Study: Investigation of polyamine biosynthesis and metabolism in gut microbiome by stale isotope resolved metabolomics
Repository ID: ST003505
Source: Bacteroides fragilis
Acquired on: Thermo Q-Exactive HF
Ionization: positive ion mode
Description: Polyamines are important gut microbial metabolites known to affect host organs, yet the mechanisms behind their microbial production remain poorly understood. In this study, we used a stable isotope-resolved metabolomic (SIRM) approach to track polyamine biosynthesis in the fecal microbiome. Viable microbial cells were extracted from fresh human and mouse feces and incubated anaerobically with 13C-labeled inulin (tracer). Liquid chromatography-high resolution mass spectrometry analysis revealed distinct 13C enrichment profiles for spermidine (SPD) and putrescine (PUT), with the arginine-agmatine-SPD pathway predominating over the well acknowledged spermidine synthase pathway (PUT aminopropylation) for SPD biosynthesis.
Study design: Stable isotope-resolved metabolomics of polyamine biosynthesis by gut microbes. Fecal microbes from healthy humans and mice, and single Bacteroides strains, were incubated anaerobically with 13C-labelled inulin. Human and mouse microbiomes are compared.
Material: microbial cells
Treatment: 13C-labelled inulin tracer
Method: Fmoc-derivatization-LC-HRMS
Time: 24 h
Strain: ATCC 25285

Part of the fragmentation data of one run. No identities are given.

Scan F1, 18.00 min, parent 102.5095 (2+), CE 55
[60.9873]=12
[78.9977]=36
[97.0081]=100
[120.0239]=18

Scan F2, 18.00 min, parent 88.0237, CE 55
[66.9524]=64
[67.9525]=100
[70.0659]=61
[73.9289]=36

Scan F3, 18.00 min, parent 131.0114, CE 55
[60.9873]=4
[71.9301]=5
[78.9977]=22
[88.1127]=3
[89.9405]=2
[97.0081]=100
[102.0135]=3
[107.9508]=5
[120.0239]=24
[122.0196]=3
[125.9613]=4

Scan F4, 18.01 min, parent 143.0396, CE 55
[56.9431]=12
[68.0555]=14
[71.0507]=14
[78.9978]=37
[84.9604]=19
[91.0410]=11
[97.0082]=90
[99.9134]=12
[120.0239]=100
[138.0346]=50
[143.0398]=12

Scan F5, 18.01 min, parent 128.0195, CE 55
[51.0753]=26
[55.9352]=100
[56.9654]=27
[63.0215]=32
[87.9424]=27
[87.9454]=33
[105.9556]=41
[118.0351]=69
[124.0189]=57

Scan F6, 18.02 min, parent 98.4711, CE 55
[55.9352]=6
[56.9431]=29
[56.9656]=50
[57.9357]=4
[67.9525]=4
[68.9528]=100
[70.0658]=6
[70.9518]=2
[71.0497]=3
[72.9378]=38
[74.9553]=2
[81.0705]=4
[87.0046]=15
[88.0049]=3
[90.9483]=15
[96.0099]=4

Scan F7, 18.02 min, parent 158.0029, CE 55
[60.9873]=4
[78.9977]=40
[97.0081]=100
[106.9924]=42
[120.0239]=7
[125.0028]=50
[130.0082]=4
[148.0187]=3

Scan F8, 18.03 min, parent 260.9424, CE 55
[62.9246]=19
[70.9232]=20
[70.9988]=30
[73.9078]=28
[77.0517]=20
[84.9604]=50
[97.0082]=46
[106.9927]=23
[107.0496]=24
[125.0028]=30
[130.0096]=19
[152.9653]=34
[155.8999]=100
[207.2400]=44
[208.9225]=24
[236.9172]=92
[239.9408]=19
[252.8029]=21

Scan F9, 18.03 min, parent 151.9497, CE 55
[70.9425]=4
[84.9446]=12
[86.9933]=7
[95.0859]=4
[97.0081]=11
[100.0248]=18
[100.9391]=8
[105.0037]=22
[105.0701]=4
[106.0043]=4
[107.9603]=100
[108.9613]=5
[118.0353]=5
[123.0141]=4
[123.0405]=4
[123.9549]=3
[128.0194]=12
[128.9339]=4
[128.9868]=4
[137.0252]=4
[146.0300]=5
[148.9866]=3

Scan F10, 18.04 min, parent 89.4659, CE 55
[55.9353]=2
[56.9656]=4
[60.9585]=4
[67.9525]=12
[68.9529]=100
[71.9301]=3
[72.0451]=5
[72.9379]=18
[77.9996]=3
[87.0047]=33

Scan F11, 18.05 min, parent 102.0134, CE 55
[60.9873]=13
[78.9977]=35
[97.0081]=100

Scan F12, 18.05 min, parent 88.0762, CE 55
[58.9002]=1
[65.9235]=1
[66.9526]=1
[67.9525]=1
[70.0660]=1
[86.0073]=1
[88.0763]=100

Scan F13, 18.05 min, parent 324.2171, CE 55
[70.9801]=40
[71.0933]=43
[87.0829]=39
[111.0156]=42
[166.9362]=39
[178.0780]=58
[179.0857]=100
[208.2528]=67
[218.9907]=38
[259.8888]=34
[273.0416]=33
[304.8752]=44

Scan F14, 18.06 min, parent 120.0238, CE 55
[76.8711]=27
[77.0591]=32
[91.0551]=37
[97.0082]=100
[117.8888]=26
[120.0238]=67

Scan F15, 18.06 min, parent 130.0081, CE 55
[60.9873]=8
[78.9977]=29
[97.0082]=100
[102.0134]=4
[120.0239]=25
[125.0028]=2

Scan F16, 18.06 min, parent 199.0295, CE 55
[74.0972]=4
[78.9977]=4
[97.0081]=18
[106.9923]=8
[125.0028]=13
[148.0187]=4
[154.0732]=3
[156.9743]=12
[174.9851]=100
[175.9846]=10
[176.0135]=10
[176.9815]=6
[192.9960]=2
[194.0240]=3

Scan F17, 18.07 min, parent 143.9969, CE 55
[62.9299]=51
[78.9977]=42
[81.0128]=15
[84.9603]=51
[97.0081]=100
[107.0811]=13
[120.0240]=81
[121.9666]=74
[122.0195]=27
[138.0343]=25
[139.0184]=21

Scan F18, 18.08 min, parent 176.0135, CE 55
[55.9352]=2
[78.9977]=28
[97.0081]=100
[102.0133]=3
[106.9924]=56
[120.0238]=15
[125.0028]=92
[130.0080]=9
[138.0344]=12
[148.0186]=17
[148.0551]=14
[150.0701]=2
[156.9746]=3
[157.9040]=11
[158.0028]=3
[166.0293]=6
[166.0655]=10
[171.0265]=7

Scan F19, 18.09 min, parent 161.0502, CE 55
[78.9504]=2
[78.9977]=3
[84.9604]=3
[97.0082]=12
[105.0703]=2
[114.9713]=5
[115.9703]=3
[120.0240]=11
[137.9871]=2
[138.0343]=100
[161.0503]=12

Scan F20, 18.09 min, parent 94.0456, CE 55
[53.0392]=32
[53.9399]=35
[67.0550]=83
[70.8819]=26
[70.9835]=34
[80.9319]=49
[82.9287]=30
[91.0016]=100
[91.0548]=42
[92.0001]=44

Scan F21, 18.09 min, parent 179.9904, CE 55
[151.9080]=2
[152.0622]=12
[153.0700]=28
[156.9745]=10
[174.9851]=100
[175.9843]=2
[178.0779]=65

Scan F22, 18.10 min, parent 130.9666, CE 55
[60.9873]=9
[71.9301]=6
[78.9977]=26
[88.1126]=3
[89.9405]=3
[97.0081]=100
[102.0135]=3
[107.9509]=4
[120.0239]=19
[125.9612]=2

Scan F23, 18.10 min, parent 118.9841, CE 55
[53.9806]=2
[55.9802]=3
[58.0660]=100
[59.0738]=94
[60.9872]=4
[67.0656]=3
[68.9528]=11
[76.9337]=5
[78.9978]=13
[83.8889]=2
[84.0206]=2
[91.0548]=65
[92.0581]=3
[97.0081]=81
[102.0137]=4
[103.0549]=3

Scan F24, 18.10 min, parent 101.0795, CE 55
[58.0296]=8
[60.9873]=12
[69.0342]=5
[78.9977]=35
[97.0081]=100
[101.0795]=14

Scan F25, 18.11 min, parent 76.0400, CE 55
[50.1384]=5
[57.0343]=7
[58.0296]=41
[60.8303]=6
[60.8526]=5
[64.2286]=5
[65.4651]=5
[71.0969]=7
[71.1085]=5
[73.8222]=6
[76.0400]=100

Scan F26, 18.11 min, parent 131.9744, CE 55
[60.9874]=4
[69.0217]=2
[71.9300]=26
[72.9378]=10
[78.9978]=21
[80.9320]=5
[80.9936]=3
[82.9289]=3
[89.9405]=8
[90.9039]=20
[97.0081]=100
[99.0038]=44
[102.0136]=3
[103.9115]=3
[104.0092]=3
[104.9083]=18
[107.9508]=19
[108.9142]=3
[120.0240]=17
[121.0271]=6
[122.0196]=56
[125.9612]=18

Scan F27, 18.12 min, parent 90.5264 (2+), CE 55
[56.9656]=6
[65.0393]=4
[67.5106]=4
[68.3655]=3
[68.9528]=100
[71.9301]=3
[72.9379]=18
[76.5159]=3
[84.3231]=3
[87.0047]=28
[87.5063]=3
[96.0099]=3
[96.5313]=4
[98.5125]=3
[107.4764]=4
[107.9509]=3
[108.9585]=5
[113.9641]=64
[114.9643]=4
[115.9643]=9
[131.9745]=17
[154.9901]=6

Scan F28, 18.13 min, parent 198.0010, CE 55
[97.0081]=4
[125.0029]=3
[152.0621]=5
[153.0702]=7
[156.9745]=9
[174.9851]=100
[175.9846]=2
[176.0133]=3
[179.9903]=2
[198.0011]=14

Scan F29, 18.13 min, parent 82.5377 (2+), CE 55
[55.0551]=5
[56.0503]=6
[56.9656]=32
[59.5219]=4
[60.5207]=3
[62.0246]=6
[67.5106]=5
[71.0298]=100
[71.5300]=8
[72.0286]=7
[76.5158]=3
[78.0377]=2
[80.0351]=28
[80.9320]=3
[82.5377]=17
[100.0249]=27
[102.0225]=3
[118.0353]=5
[121.9583]=7
[123.0405]=4
[130.9585]=3
[148.9691]=4

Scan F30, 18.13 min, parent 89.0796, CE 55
[55.9352]=3
[60.9585]=5
[67.9525]=20
[68.9528]=100
[70.0659]=3
[71.9300]=2
[72.0451]=8
[72.9378]=23
[77.9994]=3
[86.0071]=3
[87.0046]=37
[89.0796]=55

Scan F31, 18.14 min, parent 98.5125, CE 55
[55.9352]=5
[56.9431]=18
[56.9656]=48
[68.9528]=100
[70.0659]=3
[71.0401]=3
[72.9378]=27
[74.8802]=2
[77.9582]=2
[81.0707]=4
[87.0046]=15
[90.9483]=9

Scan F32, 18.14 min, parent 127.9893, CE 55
[55.9352]=58
[69.9348]=45
[70.9901]=55
[71.0730]=45
[74.0611]=36
[84.0339]=40
[84.9603]=38
[85.0515]=44
[88.0746]=34
[118.0353]=100
[124.0186]=46

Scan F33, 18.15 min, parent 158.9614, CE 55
[55.9352]=4
[60.9873]=3
[72.9379]=2
[78.9977]=42
[97.0081]=100
[102.0136]=2
[106.9924]=41
[120.0239]=7
[125.0028]=54
[130.0080]=4
[148.0185]=4

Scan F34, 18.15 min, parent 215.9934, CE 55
[84.9602]=10
[97.0080]=11
[116.0896]=5
[125.0023]=7
[138.9946]=13
[148.9879]=8
[155.8997]=14
[160.0552]=7
[164.9829]=25
[176.9457]=24
[177.9448]=6
[178.0653]=21
[188.0496]=6
[192.9775]=100
[194.9561]=19
[198.0009]=18
[204.9407]=10
[206.0600]=5
[208.0021]=8
[208.9589]=6
[210.9880]=11
[215.9933]=7

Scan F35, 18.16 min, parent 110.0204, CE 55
[67.0550]=7
[67.9526]=6
[68.9529]=100
[68.9830]=6
[69.0706]=2
[81.0705]=2
[82.0145]=4
[86.9934]=19
[100.0249]=27
[105.0038]=64
[106.0042]=2

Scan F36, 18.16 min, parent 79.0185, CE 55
[56.9656]=100
[58.5055]=7
[60.0452]=2
[60.9873]=22
[65.4897]=2
[67.5106]=18
[67.9751]=2
[68.1012]=2
[70.7757]=2
[72.9379]=9
[76.5159]=17
[79.0186]=4

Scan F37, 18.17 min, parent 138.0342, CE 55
[55.9352]=53
[62.9890]=44
[69.0343]=57
[79.9496]=48
[91.9505]=48
[93.0704]=50
[95.0861]=71
[104.0264]=45
[114.9711]=100
[115.9706]=48

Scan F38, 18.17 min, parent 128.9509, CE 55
[60.9873]=3
[78.9977]=20
[97.0081]=100
[102.0135]=3
[120.0239]=26

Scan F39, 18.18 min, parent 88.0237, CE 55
[66.9525]=57
[67.9526]=71
[70.0659]=100

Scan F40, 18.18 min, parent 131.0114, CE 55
[60.9873]=4
[71.9301]=5
[78.9977]=21
[97.0081]=100
[102.0136]=3
[107.9509]=4
[120.0239]=26
[122.0196]=2
[125.9613]=4

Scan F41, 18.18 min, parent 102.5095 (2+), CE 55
[60.9873]=12
[78.9977]=36
[97.0081]=100
[120.0239]=18

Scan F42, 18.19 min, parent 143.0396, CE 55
[56.9431]=11
[60.9873]=16
[72.9379]=12
[78.9977]=34
[97.0082]=79
[109.9218]=9
[120.0240]=100
[126.1331]=8
[138.0341]=32

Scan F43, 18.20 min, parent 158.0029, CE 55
[60.9873]=4
[78.9977]=38
[97.0082]=100
[106.9924]=39
[120.0239]=6
[125.0028]=56
[130.0083]=4
[148.0186]=4

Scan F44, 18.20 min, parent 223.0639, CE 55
[91.0548]=2
[93.0705]=4
[134.9815]=8
[150.9764]=18
[156.9870]=4
[166.9714]=25
[171.0027]=3
[178.9713]=100
[184.9819]=5
[194.9664]=10
[196.9819]=4
[209.0119]=2

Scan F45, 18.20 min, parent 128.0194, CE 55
[55.9353]=88
[88.9687]=36
[117.1489]=31
[117.9774]=31
[118.0355]=100
[124.0189]=63

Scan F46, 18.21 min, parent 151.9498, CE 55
[67.0550]=5
[68.9829]=5
[78.9977]=4
[84.9446]=12
[86.9935]=11
[91.0549]=4
[97.0082]=15
[100.0249]=24
[100.9393]=10
[101.0256]=4
[105.0038]=24
[105.0704]=4
[106.0044]=4
[107.0862]=4
[107.9603]=100
[108.9614]=5
[118.0354]=4
[123.0145]=4
[123.0406]=4
[128.0196]=15
[128.9865]=6
[146.9445]=4

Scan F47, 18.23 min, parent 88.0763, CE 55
[66.9527]=1
[67.9525]=1
[70.0659]=1
[72.9987]=1
[74.0638]=1
[88.0763]=100

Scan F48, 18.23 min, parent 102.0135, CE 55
[60.9873]=13
[78.9977]=34
[97.0081]=100
[102.0135]=2

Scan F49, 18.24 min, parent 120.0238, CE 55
[74.0070]=24
[74.0984]=24
[97.0081]=100
[120.0240]=62

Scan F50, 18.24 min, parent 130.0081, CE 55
[60.9873]=9
[78.9977]=29
[97.0081]=100
[102.0135]=3
[120.0239]=23

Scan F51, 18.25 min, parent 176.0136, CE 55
[59.9668]=2
[71.0497]=2
[78.9977]=29
[97.0081]=100
[106.9924]=64
[120.0238]=13
[125.0028]=94
[130.0083]=8
[130.0658]=3
[138.0342]=13
[144.1808]=2
[148.0187]=16
[148.0552]=20
[156.9748]=3
[157.9040]=10
[158.0033]=3
[166.0286]=5
[166.0654]=11
[171.0269]=3
[176.0138]=3

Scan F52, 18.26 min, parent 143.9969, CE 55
[62.9299]=35
[71.0989]=16
[74.0200]=17
[74.0223]=21
[78.9979]=28
[84.9605]=52
[87.8709]=16
[97.0082]=100
[120.0240]=87
[121.9666]=49
[122.8801]=18
[138.0346]=25

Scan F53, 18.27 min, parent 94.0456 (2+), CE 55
[53.9399]=16
[61.9330]=14
[65.1205]=13
[67.0550]=43
[67.6246]=14
[90.5312]=18
[91.0019]=73
[91.0549]=16
[91.4818]=33
[92.0002]=16
[99.5365]=31
[100.4871]=16
[102.9898]=14
[104.9082]=34
[121.9583]=75
[123.9547]=20
[130.9584]=73
[132.9551]=23
[142.7475]=14
[148.9688]=100
[150.9659]=35
[171.9847]=23

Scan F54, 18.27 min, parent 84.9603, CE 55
[56.9656]=94
[71.9526]=22
[84.9603]=100

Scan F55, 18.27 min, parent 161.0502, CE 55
[72.9379]=2
[78.9504]=2
[78.9977]=5
[84.9604]=3
[97.0081]=18
[114.9712]=7
[115.9705]=3
[120.0239]=11
[125.0028]=2
[127.0071]=2
[137.9871]=4
[138.0343]=100
[161.0503]=14

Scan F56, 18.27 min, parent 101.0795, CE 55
[58.0296]=9
[60.9873]=11
[69.0342]=4
[78.9977]=32
[97.0081]=100
[101.0795]=14

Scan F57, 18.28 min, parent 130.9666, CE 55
[60.9873]=6
[71.9301]=5
[78.9977]=23
[88.1127]=3
[97.0081]=100
[102.0136]=3
[107.9508]=4
[120.0239]=21
[125.9615]=2

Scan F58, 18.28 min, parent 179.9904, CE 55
[151.9082]=2
[152.0622]=13
[153.0700]=27
[156.9746]=10
[174.9851]=100
[178.0779]=69

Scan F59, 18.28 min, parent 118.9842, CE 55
[58.0660]=100
[59.0738]=88
[60.0771]=5
[60.9872]=6
[68.9528]=12
[76.9337]=5
[78.9977]=20
[79.0548]=3
[91.0548]=63
[97.0082]=75
[102.0136]=5
[114.9712]=3

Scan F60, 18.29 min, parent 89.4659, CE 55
[55.9352]=2
[56.9656]=3
[60.9585]=3
[67.9526]=8
[68.9528]=100
[71.9301]=2
[72.0451]=4
[72.9379]=16
[87.0047]=27

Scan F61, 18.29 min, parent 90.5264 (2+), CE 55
[56.9656]=13
[65.0393]=3
[67.5107]=4
[68.2915]=3
[68.9529]=100
[71.9301]=5
[72.9379]=24
[76.5159]=3
[77.9997]=3
[87.0047]=25
[96.0098]=7
[98.4714]=3
[98.5126]=4
[108.9587]=7
[113.9641]=86
[115.9644]=9
[116.9722]=3
[117.9599]=3
[131.9745]=25
[133.9744]=3
[148.0747]=3
[154.9905]=6

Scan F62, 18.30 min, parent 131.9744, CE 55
[55.0014]=2
[60.9875]=5
[70.0242]=3
[70.9423]=2
[71.9301]=22
[72.9380]=10
[78.9977]=19
[80.9322]=5
[80.9935]=3
[89.9405]=8
[90.9038]=17
[90.9482]=5
[97.0081]=100
[99.0038]=38
[102.0135]=3
[103.9116]=5
[104.9084]=16
[107.9509]=18
[120.0239]=17
[121.0273]=5
[122.0196]=53
[125.9612]=21

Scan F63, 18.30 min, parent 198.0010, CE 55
[97.0081]=3
[125.0027]=2
[141.0700]=2
[152.0621]=4
[153.0703]=7
[156.9746]=10
[174.9851]=100
[175.9849]=2
[179.9909]=2
[198.0010]=14
